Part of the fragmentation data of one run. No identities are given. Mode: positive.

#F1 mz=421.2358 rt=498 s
MZ, relative abundance
55.0529, 0.15
57.0686, 0.09
58.0396, 0.10
69.0687, 0.19
71.0858, 0.34
89.0576, 0.09
99.0063, 0.19
142.9371, 1.00
144.9330, 0.13
152.0558, 0.10
154.0153, 0.13
182.1533, 0.12
201.0470, 0.11
207.1127, 0.08
217.1575, 0.06
262.0955, 0.15
377.2581, 0.05
391.3055, 0.09

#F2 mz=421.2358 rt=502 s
MZ, relative abundance
57.0693, 0.22
71.0849, 0.03
111.0789, 0.03
123.1167, 0.03
142.9375, 0.79
143.9358, 0.02
144.9384, 0.06
165.0916, 0.03
177.1108, 0.02
189.1271, 0.03
227.0651, 0.03
283.1817, 0.03
311.1643, 0.04
341.1145, 0.02
351.2272, 0.03
355.3048, 0.04
376.2523, 0.02
421.2344, 1.00

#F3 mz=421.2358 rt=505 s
MZ, relative abundance
69.0690, 0.03
89.0570, 0.03
95.0480, 0.03
122.9750, 0.03
142.9380, 0.97
144.9377, 0.09
189.1630, 0.01
221.1411, 0.01
276.1074, 0.02
337.1754, 0.03
341.1192, 0.02
342.2646, 0.05
347.1409, 0.03
362.1995, 0.03
421.2353, 1.00

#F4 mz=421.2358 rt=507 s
MZ, relative abundance
80.9470, 0.06
83.0841, 0.04
87.0426, 0.04
89.0618, 0.03
101.0583, 0.04
123.1148, 0.04
142.9378, 0.79
144.9342, 0.04
149.0235, 0.04
177.1123, 0.03
184.0741, 0.06
216.1096, 0.03
229.1214, 0.04
267.1234, 0.03
319.1878, 0.04
341.1985, 0.03
341.2664, 0.03
421.2366, 1.00

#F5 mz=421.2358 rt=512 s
MZ, relative abundance
55.0552, 0.14
94.0724, 0.14
97.0650, 0.05
98.9820, 0.05
112.9873, 0.17
126.9827, 0.09
133.1027, 0.08
142.9388, 1.00
149.0199, 0.11
156.9808, 0.09
170.9937, 0.12
184.0715, 0.07
186.0493, 0.07
245.0919, 0.10
262.0782, 0.13
294.1060, 0.05
322.1935, 0.05
333.2166, 0.05

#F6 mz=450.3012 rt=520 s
MZ, relative abundance
62.0610, 0.06
76.0148, 0.06
83.0484, 0.05
113.0962, 0.10
125.0582, 0.04
125.9981, 0.26
167.1414, 0.07
195.1378, 0.05
226.2126, 0.09
227.1246, 0.05
258.1439, 0.05
338.1897, 0.05
397.2734, 1.00
398.2413, 0.05
398.2791, 0.24
399.2770, 0.06
425.2737, 0.06
450.2986, 0.28

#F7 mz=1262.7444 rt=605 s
MZ, relative abundance
855.4003, 0.22
891.3349, 0.46
910.3422, 0.20
967.5396, 0.36
1022.4786, 0.22
1077.5369, 0.43
1078.5272, 0.27
1133.5922, 0.33
1134.5978, 0.23
1166.0840, 0.29
1189.6444, 0.19
1190.5028, 0.19
1190.6558, 0.45
1191.6581, 0.14
1233.1921, 0.25
1245.7572, 0.27
1246.7200, 0.44
1262.7537, 1.00

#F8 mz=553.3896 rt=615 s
MZ, relative abundance
71.0855, 0.11
133.0835, 0.10
142.9360, 0.05
158.9093, 0.10
177.0905, 0.06
192.1117, 0.18
235.2095, 0.13
247.1305, 0.06
273.1473, 0.08
299.2280, 0.18
311.2975, 0.24
313.1807, 1.00
314.1839, 0.36
315.1794, 0.30
480.4786, 0.21
510.3798, 0.11
535.4845, 0.08
553.3898, 0.93

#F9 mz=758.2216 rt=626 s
MZ, relative abundance
73.0464, 1.00
74.0478, 0.15
147.0647, 0.72
207.0311, 0.21
221.0839, 0.60
222.0868, 0.16
267.0001, 0.22
281.0512, 0.81
282.0506, 0.24
283.0460, 0.20
326.9655, 0.21
341.0175, 0.53
342.0215, 0.14
343.0217, 0.12
355.0692, 0.23
415.0328, 0.18
416.0332, 0.19
474.9995, 0.10

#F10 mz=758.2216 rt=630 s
MZ, relative abundance
73.0468, 1.00
147.0656, 0.69
207.0323, 0.19
221.0846, 0.33
222.0826, 0.10
266.9981, 0.23
281.0508, 0.76
282.0508, 0.29
283.0485, 0.17
326.9637, 0.16
327.9639, 0.14
341.0175, 0.64
342.0181, 0.27
343.0195, 0.13
355.0712, 0.12
356.0730, 0.09
400.9862, 0.09
415.0363, 0.17

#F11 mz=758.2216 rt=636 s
MZ, relative abundance
73.0473, 0.61
74.0465, 0.18
147.0659, 0.78
148.0665, 0.13
209.0269, 0.13
221.0840, 0.49
222.0821, 0.13
267.0017, 0.16
271.0033, 0.12
281.0524, 1.00
282.0532, 0.22
283.0506, 0.15
326.9650, 0.20
341.0185, 0.63
342.0186, 0.17
343.0147, 0.25
356.0682, 0.20
415.0395, 0.35

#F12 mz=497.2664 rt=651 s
MZ, relative abundance
142.9372, 1.00
143.1562, 0.01
144.9420, 0.12
184.2032, 0.08

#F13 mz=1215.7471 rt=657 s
MZ, relative abundance
603.1744, 0.03
1208.4456, 0.01
1215.7443, 1.00

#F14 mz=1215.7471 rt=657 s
MZ, relative abundance
184.0778, 0.06
497.2697, 0.02
553.2868, 0.11
765.4717, 0.09
1163.8435, 0.07
1215.7461, 1.00

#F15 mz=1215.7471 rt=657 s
MZ, relative abundance
95.0839, 0.40
164.9194, 0.10
233.1498, 0.20
285.0391, 0.03
409.0013, 0.09
456.1788, 0.10
483.3044, 0.10
938.5643, 0.09
1130.6989, 0.04
1215.7485, 1.00

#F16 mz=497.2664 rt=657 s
MZ, relative abundance
142.9374, 1.00
189.1665, 0.06
268.2621, 0.06
313.2683, 0.07
497.2624, 0.03

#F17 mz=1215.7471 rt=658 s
MZ, relative abundance
445.1149, 0.07
446.2289, 0.02
446.8017, 0.04
771.5122, 0.05
1215.7483, 1.00

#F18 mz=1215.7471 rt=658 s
MZ, relative abundance
137.0568, 0.05
184.0728, 0.02
258.3005, 0.10
1215.7454, 1.00

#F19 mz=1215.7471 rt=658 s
MZ, relative abundance
102.9908, 0.38
142.9360, 0.34
259.1721, 0.16
267.0001, 0.08
366.3130, 0.54
570.2688, 0.07
1118.6610, 0.04
1173.7271, 0.09
1215.7413, 1.00

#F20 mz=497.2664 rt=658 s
MZ, relative abundance
87.0438, 0.21
91.0198, 0.15
105.0353, 0.11
142.9378, 1.00
144.9362, 0.19
309.1658, 0.20
497.2617, 0.06

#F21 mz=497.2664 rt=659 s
MZ, relative abundance
97.0629, 0.25
142.9373, 1.00
144.9329, 0.16
283.2639, 0.04
291.0487, 0.06

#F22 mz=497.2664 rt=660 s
MZ, relative abundance
109.1010, 0.32
142.9379, 1.00
221.1395, 0.10
463.2120, 0.02

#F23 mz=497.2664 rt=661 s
MZ, relative abundance
109.1005, 0.13
142.9389, 1.00
144.9415, 0.13
259.1546, 0.04
497.2694, 0.03

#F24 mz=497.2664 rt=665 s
MZ, relative abundance
142.9387, 1.00
283.2598, 0.09
400.3584, 0.14
497.2655, 0.05

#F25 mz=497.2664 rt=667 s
MZ, relative abundance
117.0906, 0.18
142.9386, 1.00
243.1180, 0.03
439.1805, 0.17

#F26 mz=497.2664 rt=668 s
MZ, relative abundance
55.0530, 0.34
83.0839, 1.00
139.0052, 0.75
142.9369, 0.79

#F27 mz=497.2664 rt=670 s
MZ, relative abundance
133.0866, 0.16
142.9384, 1.00
144.9335, 0.16
157.0847, 0.25
223.1085, 0.08
255.2263, 0.13
497.2694, 0.09

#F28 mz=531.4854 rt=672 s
MZ, relative abundance
104.9991, 0.08
531.4843, 1.00

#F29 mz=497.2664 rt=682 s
MZ, relative abundance
133.0828, 0.06
134.0879, 0.25
142.9367, 1.00
327.1974, 0.11
497.2693, 0.13

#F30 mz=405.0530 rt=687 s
MZ, relative abundance
123.1178, 0.02
147.1172, 0.03
185.0404, 0.09
295.0625, 0.04
328.0146, 0.07
329.0161, 0.11
331.0111, 0.12
405.0559, 1.00

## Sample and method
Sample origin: Tunicata
MS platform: 6545 Q-TOF LC/MS
Preparation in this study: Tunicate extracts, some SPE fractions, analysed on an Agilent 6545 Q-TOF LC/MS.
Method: Agilent 6545 Q-TOF LC/MS
Material: tunicate
Project: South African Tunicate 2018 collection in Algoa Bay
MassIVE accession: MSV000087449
